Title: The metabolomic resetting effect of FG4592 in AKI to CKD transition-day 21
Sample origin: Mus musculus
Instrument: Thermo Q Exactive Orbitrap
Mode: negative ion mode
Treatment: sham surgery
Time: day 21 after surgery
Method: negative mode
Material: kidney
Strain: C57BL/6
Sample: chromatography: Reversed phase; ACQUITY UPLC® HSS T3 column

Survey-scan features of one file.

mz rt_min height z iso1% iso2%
129.018 0.88 2.0e5 - - -
114.933 0.88 1.2e5 - - -
196.909 0.88 1.2e5 - - -
139.002 0.88 4.8e4 - - -
274.881 0.89 1.5e5 - - -
159.102 0.89 3.3e4 - - -
152.045 0.89 3.0e4 - - -
192.038 0.89 2.7e4 - - -
193.061 0.89 2.2e4 - - -
172.957 0.89 2.1e5 - - -
173.081 0.89 5.9e4 - - -
240.871 0.89 5.5e4 - - -
368.871 0.89 3.3e4 - - -
236.870 0.89 2.5e4 - - -
155.009 0.89 2.4e4 - - -
202.965 0.89 2.3e4 - - -
195.050 0.89 9.4e4 - - -
351.860 0.89 7.8e4 - - -
189.076 0.89 2.5e4 - - -
159.076 0.89 2.2e4 - - -
173.957 0.90 2.8e4 - - -
200.092 0.90 2.9e4 - - -
237.061 0.91 2.9e4 - - -
290.894 0.91 2.7e4 - - -
188.034 0.91 2.3e4 - - -
129.054 0.92 1.7e5 - - -
147.029 0.92 1.5e5 - - -
102.018 0.92 8.4e4 - - -
237.871 0.92 3.8e4 - - -
124.039 0.93 3.2e5 - - -
117.018 0.93 2.5e5 - - -
138.027 0.93 3.0e4 - - -
299.099 0.93 2.2e4 - - -
87.007 0.95 4.1e5 - - -
134.895 0.95 4.0e4 - - -
127.014 0.95 2.1e5 - - -
137.023 0.96 3.1e5 - - -
117.018 1.00 2.4e5 - - -
131.034 1.00 1.8e5 1 9 -
194.892 1.00 2.2e4 - - -
194.896 1.01 5.8e4 - - -
195.909 1.01 3.9e4 - - -
255.881 1.01 2.4e4 - - -
127.050 1.03 4.1e4 - - -
239.871 1.03 3.0e4 - - -
155.034 1.03 2.4e4 - - -
124.039 1.05 3.3e5 - - -
192.911 1.06 4.7e5 - - -
117.054 1.06 5.4e4 - - -
82.953 1.06 2.7e4 - - -
273.892 1.07 8.2e4 - - -
238.870 1.07 4.3e4 - - -
340.796 1.07 3.2e4 - - -
320.063 1.08 3.9e4 - - -
372.809 1.08 3.0e4 - - -
363.069 1.08 2.4e4 - - -
215.129 1.08 2.3e4 - - -
137.023 1.09 3.0e5 - - -
304.068 1.09 4.5e4 - - -
238.913 1.09 2.2e4 - - -
216.853 1.09 2.7e5 - - -
217.854 1.09 6.4e4 - - -
90.026 1.09 6.3e4 - - -
286.057 1.09 3.1e4 - - -
275.880 1.09 2.5e4 - - -
316.890 1.10 4.9e4 - - -
264.953 1.10 5.1e4 - - -
214.859 1.10 2.7e4 - - -
218.852 1.10 2.3e4 - - -
343.995 1.10 2.2e4 - - -
294.831 1.12 2.0e5 1 29 12
289.068 1.12 1.8e5 - - -
338.989 1.12 1.6e5 - - -
303.084 1.12 6.3e4 - - -
376.100 1.12 5.6e4 - - -
271.058 1.12 5.5e4 - - -
390.116 1.12 4.9e4 - - -
239.023 1.12 4.6e4 - - -
369.000 1.12 3.7e4 - - -
404.132 1.12 3.5e4 - - -
294.030 1.12 3.3e4 - - -
317.099 1.12 2.8e4 - - -
433.121 1.12 2.8e4 - - -
125.042 1.12 2.6e4 - - -
447.138 1.12 2.4e4 - - -
292.837 1.12 2.2e4 - - -
272.935 1.13 2.4e5 - - -
196.975 1.13 2.2e5 - - -
85.028 1.13 1.4e5 - - -
189.040 1.13 7.8e4 - - -
304.961 1.13 7.0e4 - - -
241.002 1.13 6.8e4 - - -
388.994 1.13 5.8e4 - - -
246.008 1.13 4.9e4 - - -
353.005 1.13 4.6e4 - - -
226.987 1.13 4.4e4 - - -
289.998 1.13 4.1e4 - - -
331.958 1.13 3.6e4 - - -
182.093 1.13 2.7e4 - - -
276.073 1.13 2.6e4 - - -
274.951 1.15 4.4e5 - - -
87.007 1.15 4.4e5 - - -
136.890 1.15 4.3e5 - - -
238.987 1.15 1.6e5 - - -
338.997 1.15 1.3e5 - - -
111.007 1.15 1.0e5 - - -
212.987 1.15 8.1e4 - - -
139.039 1.15 6.6e4 - - -
187.024 1.15 5.8e4 - - -
363.035 1.15 4.5e4 - - -
332.110 1.15 4.4e4 - - -
424.050 1.15 3.8e4 - - -
171.029 1.15 3.1e4 - - -
180.899 1.15 2.7e4 - - -
272.000 1.17 1.5e5 - - -
521.984 1.17 1.1e5 - - -
275.089 1.20 4.0e5 - - -
311.002 1.22 3.0e5 - - -
196.931 1.22 2.8e5 - - -
88.986 1.22 2.5e5 - - -
429.029 1.22 1.4e5 - - -
226.065 1.22 6.1e4 - - -
199.001 1.22 5.8e4 - - -
132.029 1.22 4.2e4 - - -
188.056 1.25 3.9e5 - - -
200.056 1.25 2.2e5 - - -
152.985 1.25 2.0e5 - - -
207.014 1.25 1.3e5 - - -
170.045 1.25 9.3e4 - - -
174.040 1.25 8.4e4 - - -
156.029 1.25 5.1e4 - - -
173.045 1.25 5.0e4 - - -
123.027 1.25 4.8e4 - - -
162.048 1.25 4.6e4 - - -
197.894 1.27 4.2e5 - - -
218.067 1.27 3.2e5 - - -
261.073 1.27 2.9e5 - - -
178.883 1.27 2.8e5 - - -
366.108 1.27 2.1e5 - - -
494.025 1.27 1.6e5 - - -
124.006 1.27 8.0e4 - - -
113.023 1.30 2.9e5 - - -
250.057 1.32 4.4e5 - - -
322.078 1.32 2.8e5 - - -
274.105 1.35 4.6e5 - - -
185.056 1.35 4.4e5 - - -
112.039 1.35 4.0e5 - - -
114.018 1.35 4.0e5 - - -
260.089 1.35 3.8e5 - - -
271.105 1.35 3.8e5 - - -
158.045 1.35 2.8e5 - - -
103.002 1.35 2.5e5 - - -
184.061 1.35 1.3e5 - - -
92.673 1.35 1.1e5 - - -
153.018 1.35 8.9e4 - - -
172.061 1.37 4.6e5 - - -
111.007 1.37 4.0e5 - - -
159.029 1.37 3.3e5 - - -
140.985 1.37 3.3e5 - - -
99.007 1.37 2.7e5 - - -
162.040 1.37 2.6e5 - - -
376.137 1.37 2.6e5 - - -
85.028 1.37 2.3e5 - - -
102.018 1.37 2.1e5 - - -
161.008 1.37 1.9e5 - - -
260.078 1.37 1.1e5 - - -
145.013 1.39 3.0e5 - - -
89.027 1.41 3.2e5 - - -
231.098 1.41 3.0e5 - - -
115.919 1.41 1.6e5 - - -
137.023 1.44 4.2e5 - - -
144.029 1.44 4.0e5 - - -
260.999 1.44 3.3e5 - - -
127.014 1.44 2.3e5 - - -
126.018 1.44 2.2e5 - - -
173.056 1.44 2.0e5 - - -
323.146 1.44 2.0e5 - - -
175.999 1.46 4.4e5 - - -
239.077 1.46 4.1e5 - - -
260.125 1.46 3.5e5 - - -
283.104 1.46 2.5e5 - - -
152.001 1.46 2.0e5 - - -
287.088 1.46 1.0e5 - - -
229.080 1.48 4.4e5 - - -
426.023 1.48 3.4e5 - - -
164.956 1.48 3.0e5 - - -
169.011 1.48 2.7e5 - - -
238.932 1.48 2.2e5 - - -
297.011 1.48 2.2e5 - - -
224.999 1.48 1.7e5 - - -
254.927 1.48 1.2e5 - - -
174.088 1.50 4.3e5 - - -
171.027 1.50 3.8e5 - - -
486.870 1.50 3.7e5 - - -
365.035 1.50 3.7e5 - - -
172.985 1.50 3.4e5 - - -
220.965 1.50 3.3e5 - - -
590.836 1.50 3.3e5 - - -
372.915 1.50 3.2e5 - - -
433.023 1.50 3.0e5 - - -
